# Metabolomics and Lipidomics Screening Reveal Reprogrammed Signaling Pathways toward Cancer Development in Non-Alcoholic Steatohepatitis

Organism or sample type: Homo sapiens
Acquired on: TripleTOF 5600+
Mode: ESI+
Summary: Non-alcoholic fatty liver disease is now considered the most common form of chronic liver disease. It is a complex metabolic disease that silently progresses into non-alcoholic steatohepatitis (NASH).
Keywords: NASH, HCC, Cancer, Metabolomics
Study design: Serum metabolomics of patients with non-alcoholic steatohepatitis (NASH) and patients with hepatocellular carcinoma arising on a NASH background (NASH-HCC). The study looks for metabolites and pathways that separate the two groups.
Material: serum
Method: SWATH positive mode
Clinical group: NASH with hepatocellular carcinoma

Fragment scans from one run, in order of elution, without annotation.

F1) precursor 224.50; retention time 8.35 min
ProductMz     Abund
===================
  104.999       845
  129.068       204
  130.033       205
  143.053       157
  149.023       561
  159.061       152
  161.063       999
  165.057       190
  177.052       144
  205.160       587
  206.163       165
  217.109       160
  219.176       139
  220.182       238

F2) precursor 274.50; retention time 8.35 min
ProductMz     Abund
===================
  104.999       113
  149.022       999
  150.026       101
  161.062        69
  180.022        53
  205.086        79
  227.072        43
  250.110        48
  272.090        43

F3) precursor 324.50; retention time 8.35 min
ProductMz     Abund
===================
   89.059       517
  131.072       161
  133.086       562
  195.126       165
  219.123       205
  263.151       189
  273.123       348
  274.118       159
  287.143       235
  301.142       195
  305.163       209
  315.136       344
  316.182       999
  316.684       338

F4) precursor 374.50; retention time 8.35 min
ProductMz     Abund
===================
   73.048       322
   89.059       291
  133.086       587
  149.025       930
  267.000       800
  338.194       461
  341.095       267
  355.071       999
  355.234       414
  356.075       326
  359.144       296
  365.169       367
  371.107       575
  371.233       348

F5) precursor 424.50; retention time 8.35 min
ProductMz     Abund
===================
   89.060       714
  133.086       825
  221.085       407
  391.222       569
  396.756       509
  399.252       907
  405.762       682
  406.267       458
  409.259       419
  411.213       422
  413.236       999
  413.736       664
  415.260       510
  416.260       540

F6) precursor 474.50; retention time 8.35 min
ProductMz     Abund
===================
  147.067       315
  221.085       288
  341.017       603
  342.019       307
  429.090       585
  430.085       376
  445.117       999
  452.293       295
  455.245       344
  459.279       450
  460.286       297
  461.296       599
  461.795       327
  472.277       281

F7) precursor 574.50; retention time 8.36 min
ProductMz     Abund
===================
   89.059       162
  133.085       370
  177.112       235
  543.304       145
  547.333       898
  548.338       393
  549.343       103
  560.331       140
  564.359       999
  565.364       664
  566.365       256
  569.316       675
  570.320       228
  571.335        93

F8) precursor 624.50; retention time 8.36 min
ProductMz     Abund
===================
   89.059       168
  133.085       453
  155.069       237
  177.111       300
  305.159       162
  349.184       146
  587.326       907
  588.329       370
  604.352       999
  605.356       434
  606.359       158
  609.308       430
  613.366       155
  620.890       153

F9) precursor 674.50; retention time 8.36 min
ProductMz     Abund
===================
  650.391        61
  653.334       236
  654.340        86
  669.308       999
  670.314       343
  671.311       183
  672.311        56

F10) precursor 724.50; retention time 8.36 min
ProductMz     Abund
===================
  445.254       203
  574.293       205
  645.332       474
  697.428       175
  701.791       182
  705.417       285
  707.402       199
  709.408       161
  709.775       225
  713.336       999
  714.342       348
  715.331       294
  721.425       350
  722.422       215

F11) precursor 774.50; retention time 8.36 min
ProductMz     Abund
===================
  645.333       422
  752.311       555
  752.452       489
  752.812       595
  752.967       999
  753.470       923
  758.049       480
  758.399       731
  759.846       431
  760.346       457
  760.970       621
  761.466       745
  766.470       478
  767.469       496

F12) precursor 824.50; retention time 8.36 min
ProductMz     Abund
===================
  803.432       401
  807.481       361
  808.495       999
  808.999       779
  809.500       682
  810.510       770
  811.509       372
  815.487       299
  816.491       860
  816.998       751
  817.494       526
  818.483       297
  819.395       559
  824.494       351

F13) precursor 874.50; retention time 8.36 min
ProductMz     Abund
===================
  854.475       370
  857.236       310
  862.484       271
  863.426       934
  863.530       275
  864.029       999
  864.445       462
  864.530       865
  865.035       592
  865.490       361
  866.013       290
  870.515       275
  872.028       853
  872.526       906

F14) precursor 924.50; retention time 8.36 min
ProductMz     Abund
===================
  901.992       642
  902.502       749
  903.004       515
  903.508       543
  904.517       509
  907.475       389
  910.509       557
  911.015       490
  911.523       361
  918.534       424
  919.562       998
  920.062       999
  920.564       815
  921.563       566

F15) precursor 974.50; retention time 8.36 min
ProductMz     Abund
===================
  950.548       481
  951.045       345
  951.554       394
  954.478       335
  957.538       745
  958.038       397
  958.536       754
  959.532       999
  960.543       540
  961.553       519
  964.486       341
  965.539       440
  966.531       393
  967.534       338

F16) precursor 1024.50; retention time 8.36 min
ProductMz     Abund
===================
  983.603       426
 1001.568       507
 1002.591       529
 1003.258       461
 1003.517       999
 1005.089       483
 1005.583       578
 1006.085       570
 1006.591       547
 1007.254       547
 1013.576       619
 1014.079       519
 1021.578       512
 1022.070       551

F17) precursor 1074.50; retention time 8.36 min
ProductMz     Abund
===================
 1053.216        75
 1053.551        95
 1054.631       101
 1058.411       999
 1059.413       555
 1060.419       216
 1061.410        85
 1070.608       133
 1070.805        78
 1071.044       215
 1071.293       275
 1071.545       289
 1071.794       171
 1072.045        97

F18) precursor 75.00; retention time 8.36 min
ProductMz     Abund
===================
   51.023        45
   53.002        85
   53.041        49
   57.032        45
   58.035        80
   59.051       999
   60.048        94
   60.081        52
   61.040       235
   69.045       127
   72.080        50

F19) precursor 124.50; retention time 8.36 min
ProductMz     Abund
===================
   58.064       687
   59.049       375
   59.072       223
   65.037       179
   70.065       122
   72.081       150
   73.063       259
   77.038       118
   91.054       129
  108.077       136
  118.084       999
  119.088       178
  121.027       157
  122.095       119

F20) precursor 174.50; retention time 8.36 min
ProductMz     Abund
===================
   59.049       230
   69.069       232
   73.064       372
   81.070       397
   91.051       365
   93.070       228
  103.040       257
  115.054       266
  131.079       248
  135.045       288
  149.021       520
  162.112       999
  163.038       280
  170.093       269

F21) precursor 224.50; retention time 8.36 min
ProductMz     Abund
===================
   91.055       168
   93.070       172
  105.001       999
  129.069       171
  149.024       626
  159.066       185
  161.064       756
  165.057       205
  204.107       152
  205.099       158
  205.159       836
  206.161       186
  217.107       160
  220.185       197

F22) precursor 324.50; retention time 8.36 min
ProductMz     Abund
===================
   87.044       241
   89.060       593
  133.086       632
  155.069       206
  177.114       183
  273.124       428
  274.116       167
  301.141       217
  305.162       248
  311.210       181
  315.133       341
  316.184       999
  316.687       247
  317.182       196

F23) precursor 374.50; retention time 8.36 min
ProductMz     Abund
===================
   73.046       198
   89.057       188
  133.087       274
  149.023       793
  167.031       209
  267.001       356
  281.054       234
  341.094       206
  355.071       999
  355.226       333
  356.071       295
  365.166       192
  371.108       452
  371.232       296

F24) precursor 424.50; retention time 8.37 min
ProductMz     Abund
===================
   89.059       522
  133.085       768
  207.032       328
  239.147       367
  295.102       475
  365.181       332
  396.755       358
  399.254       574
  405.759       638
  407.172       343
  409.190       729
  413.243       999
  415.250       396
  416.248       337

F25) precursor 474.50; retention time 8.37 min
ProductMz     Abund
===================
  133.086       396
  147.066       509
  341.019       991
  342.019       412
  369.122       365
  429.089       738
  445.123       972
  446.121       454
  447.122       500
  453.211       582
  459.282       596
  461.296       999
  461.795       467
  472.275       365

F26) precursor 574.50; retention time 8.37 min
ProductMz     Abund
===================
   89.059       145
  133.085       381
  177.111       223
  221.137        83
  543.301       110
  547.330       976
  548.338       406
  549.335       110
  560.331       115
  564.357       999
  565.360       628
  566.363       219
  569.313       542
  570.319       157

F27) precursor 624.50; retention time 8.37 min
ProductMz     Abund
===================
   89.059       162
  133.085       377
  155.069       184
  177.111       193
  587.326       909
  588.332       300
  604.353       999
  605.361       437
  606.359       153
  609.311       437
  610.183       143
  610.311       132
  613.381       143
  620.891       156

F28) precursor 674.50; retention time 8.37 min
ProductMz     Abund
===================
  650.398        53
  653.336       237
  654.342        84
  669.309       999
  670.314       349
  671.314       191
  672.319        47

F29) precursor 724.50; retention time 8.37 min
ProductMz     Abund
===================
  645.330       537
  697.430       286
  701.790       456
  702.297       326
  705.426       333
  706.413       274
  709.778       441
  710.282       290
  713.340       999
  714.344       497
  715.344       484
  716.415       304
  721.427       473
  722.424       281

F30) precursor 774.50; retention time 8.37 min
ProductMz     Abund
===================
  751.440       439
  752.309       597
  752.457       540
  752.966       924
  753.468       999
  753.964       459
  758.404       893
  759.430       427
  759.841       454
  760.965       544
  761.463       888
  762.460       487
  766.471       509
  767.467       530

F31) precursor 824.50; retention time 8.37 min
ProductMz     Abund
===================
  803.829       369
  804.468       361
  805.484       461
  807.488       410
  808.498       933
  808.999       999
  809.496       738
  810.508       834
  811.503       496
  816.492       938
  816.997       705
  817.491       659
  819.402       570
  822.439       442

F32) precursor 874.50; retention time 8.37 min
ProductMz     Abund
===================
  854.478       448
  854.980       404
  855.498       391
  861.461       300
  863.023       300
  863.424       999
  864.032       834
  864.535       847
  865.034       580
  865.440       310
  865.516       359
  869.514       316
  872.026       788
  872.527       763

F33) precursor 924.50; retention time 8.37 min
ProductMz     Abund
===================
  902.500       884
  903.010       555
  903.514       576
  904.547       428
  905.547       607
  907.469       589
  909.528       514
  910.510       385
  911.524       495
  918.548       421
  919.565       925
  920.073       999
  920.565       755
  921.564       829

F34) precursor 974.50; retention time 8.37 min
ProductMz     Abund
===================
  950.553       250
  951.048       298
  951.536       400
  954.086       233
  957.546       509
  958.047       521
  958.546       671
  959.044       351
  959.548       999
  960.562       588
  961.562       292
  966.058       293
  966.534       311
  967.525       253

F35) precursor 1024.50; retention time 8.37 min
ProductMz     Abund
===================
 1002.579       560
 1003.519       497
 1005.082       513
 1005.574       730
 1006.102       545
 1007.511       473
 1007.756       586
 1013.581       798
 1014.080       999
 1014.587       773
 1015.100       523
 1016.544       473
 1020.560       565
 1022.594       413

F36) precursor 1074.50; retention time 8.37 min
ProductMz     Abund
===================
 1053.209       111
 1053.564       101
 1054.641       148
 1055.619       151
 1058.417       999
 1059.413       626
 1060.408       254
 1070.612       161
 1070.803       102
 1071.045       236
 1071.302       232
 1071.554       266
 1071.796       148
 1072.054       119

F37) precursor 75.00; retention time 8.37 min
ProductMz     Abund
===================
   51.024       102
   53.002        48
   56.051        41
   58.027        47
   58.067        90
   59.050       999
   60.043        94
   60.082       145
   61.037       137
   67.055        72
   69.045       211
   70.066        51

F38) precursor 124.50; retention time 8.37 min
ProductMz     Abund
===================
   58.065       451
   59.049       288
   59.071       136
   65.039       112
   70.065       105
   72.079       120
   73.064       214
   77.040       116
   93.059       107
  114.089       171
  117.070       143
  118.085       999
  119.088       112
  121.030       210

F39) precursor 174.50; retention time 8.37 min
ProductMz     Abund
===================
   70.064       236
   73.063       278
   84.957       236
   93.066       283
  103.042       242
  117.059       258
  135.042       404
  135.096       259
  149.022       999
  162.111       650
  163.038       368
  163.121       263
  170.096       234
  172.114       277

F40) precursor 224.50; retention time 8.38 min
ProductMz     Abund
===================
  105.001       999
  149.025       845
  159.067       300
  161.065       890
  165.054       251
  177.059       206
  177.130       226
  204.108       176
  204.143       227
  205.160       883
  206.165       173
  217.110       224
  219.176       181
  220.185       289

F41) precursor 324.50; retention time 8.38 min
ProductMz     Abund
===================
   89.059       507
  133.087       434
  155.070       171
  177.111       184
  219.124       159
  227.120       183
  273.123       379
  274.119       195
  305.163       184
  310.049       149
  315.137       358
  316.182       999
  316.684       287
  317.115       195

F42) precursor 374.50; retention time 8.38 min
ProductMz     Abund
===================
   89.058       286
  133.085       444
  149.021       999
  177.112       287
  266.996       641
  355.070       995
  355.233       625
  356.068       321
  357.066       389
  363.209       322
  365.156       554
  369.207       473
  371.099       561
  371.218       500

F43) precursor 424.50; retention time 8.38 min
ProductMz     Abund
===================
   89.057       474
  133.085       740
  177.113       379
  391.225       360
  399.261       432
  405.761       685
  406.264       477
  407.173       463
  409.189       340
  413.235       999
  413.741       356
  415.258       559
  416.249       389
  421.225       331

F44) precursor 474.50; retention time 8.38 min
ProductMz     Abund
===================
  133.085       328
  221.086       317
  341.019       999
  342.016       356
  429.087       540
  445.117       810
  446.121       436
  453.207       404
  453.344       380
  455.250       415
  459.286       457
  460.287       441
  461.294       732
  461.794       507

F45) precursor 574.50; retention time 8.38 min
ProductMz     Abund
===================
   89.059       143
  133.085       370
  177.111       217
  543.304       113
  547.331       999
  548.338       443
  549.340       120
  560.329       110
  564.356       956
  565.360       674
  566.362       224
  569.314       773
  570.322       209
  571.327        95

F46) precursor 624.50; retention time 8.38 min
ProductMz     Abund
===================
   89.058       138
  133.084       338
  155.068       137
  177.111       182
  587.324       910
  588.331       319
  604.351       999
  605.354       424
  606.348       143
  609.307       449
  610.183       164
  610.306       168
  613.359       137
  621.385       141

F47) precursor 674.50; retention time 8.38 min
ProductMz     Abund
===================
  650.395        54
  653.337       224
  654.342        78
  669.311       999
  670.316       323
  671.315       179
  672.310        43

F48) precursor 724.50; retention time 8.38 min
ProductMz     Abund
===================
  445.249       291
  574.293       266
  645.333       520
  646.338       269
  697.426       398
  701.789       397
  702.293       330
  705.421       458
  709.776       453
  710.280       333
  713.336       999
  714.339       478
  715.337       269
  721.430       362

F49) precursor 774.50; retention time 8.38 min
ProductMz     Abund
===================
  645.328       450
  752.447       529
  752.820       558
  752.962       759
  753.461       999
  753.963       492
  758.408       827
  760.455       560
  760.959       727
  761.465       776
  762.457       513
  766.801       593
  767.139       474
  767.477       498

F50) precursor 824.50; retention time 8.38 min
ProductMz     Abund
===================
  800.472       281
  804.468       361
  807.480       258
  808.495       999
  808.998       746
  809.496       600
  810.508       694
  811.499       385
  812.477       242
  816.486       639
  816.992       548
  817.493       385
  819.402       328
  822.455       323

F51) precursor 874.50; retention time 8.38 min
ProductMz     Abund
===================
  850.514       291
  854.485       335
  854.996       314
  856.490       320
  860.482       264
  861.483       266
  862.472       349
  863.425       999
  864.028       866
  864.528       933
  865.028       573
  865.521       369
  872.031       698
  872.532       785

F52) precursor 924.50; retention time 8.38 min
ProductMz     Abund
===================
  902.000       589
  902.509       795
  903.008       683
  903.505       729
  904.518       615
  905.547       448
  907.443       613
  910.016       393
  919.566       999
  920.062       888
  920.457       742
  920.549       781
  921.455       459
  921.576       663

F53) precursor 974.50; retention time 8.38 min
ProductMz     Abund
===================
  951.056       279
  951.541       338
  952.520       237
  953.559       234
  957.541       520
  958.042       422
  958.541       500
  959.061       262
  959.545       999
  960.547       669
  961.558       326
  965.541       304
  967.511       259
  972.559       289

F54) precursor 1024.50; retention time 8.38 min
ProductMz     Abund
===================
  975.100       540
  983.584       957
  984.610       540
 1003.547       864
 1005.573       575
 1006.072       637
 1012.554       551
 1013.073       916
 1013.571       999
 1014.063       831
 1014.574       977
 1016.594       550
 1018.591       605
 1022.071       676

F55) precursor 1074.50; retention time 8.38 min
ProductMz     Abund
===================
 1053.216       123
 1053.557       188
 1054.608       223
 1055.610       112
 1058.406       999
 1059.410       636
 1060.409       300
 1068.602        96
 1070.614       173
 1070.797       102
 1071.037       247
 1071.291       259
 1071.550       330
 1071.795       120

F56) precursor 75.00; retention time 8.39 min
ProductMz     Abund
===================
   53.001       140
   53.037        63
   56.048        53
   57.067        46
   58.998        65
   59.049       999
   60.049       159
   61.027        51
   61.041        51
   65.037        41
   69.044       269
   70.066       119
   72.079        56

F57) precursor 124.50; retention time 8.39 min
ProductMz     Abund
===================
   58.065       449
   59.049       263
   59.073       155
   65.039       149
   70.065        99
   72.080       118
   73.064       129
   77.039       138
   91.054       124
   93.057       160
  118.085       999
  119.088       113
  121.029       143
  122.095        94

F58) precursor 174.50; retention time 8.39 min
ProductMz     Abund
===================
   93.070       228
  105.068       351
  118.077       222
  130.078       315
  135.047       639
  135.098       304
  149.025       670
  156.086       217
  157.097       282
  158.093       341
  162.112       999
  163.041       387
  163.122       222
  170.098       247

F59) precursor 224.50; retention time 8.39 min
ProductMz     Abund
===================
   57.070       133
   69.071       128
   91.054       159
   93.072       130
  105.001       999
  129.066       135
  149.024       518
  159.067       198
  161.065       504
  165.057       185
  204.108       140
  205.160       720
  206.163       170
  220.184       199

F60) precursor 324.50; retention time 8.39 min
ProductMz     Abund
===================
   87.044       183
   89.059       593
  133.085       619
  155.070       201
  175.096       181
  177.112       191
  219.122       183
  227.118       179
  273.123       317
  274.116       224
  301.145       207
  315.135       315
  316.180       999
  316.680       265
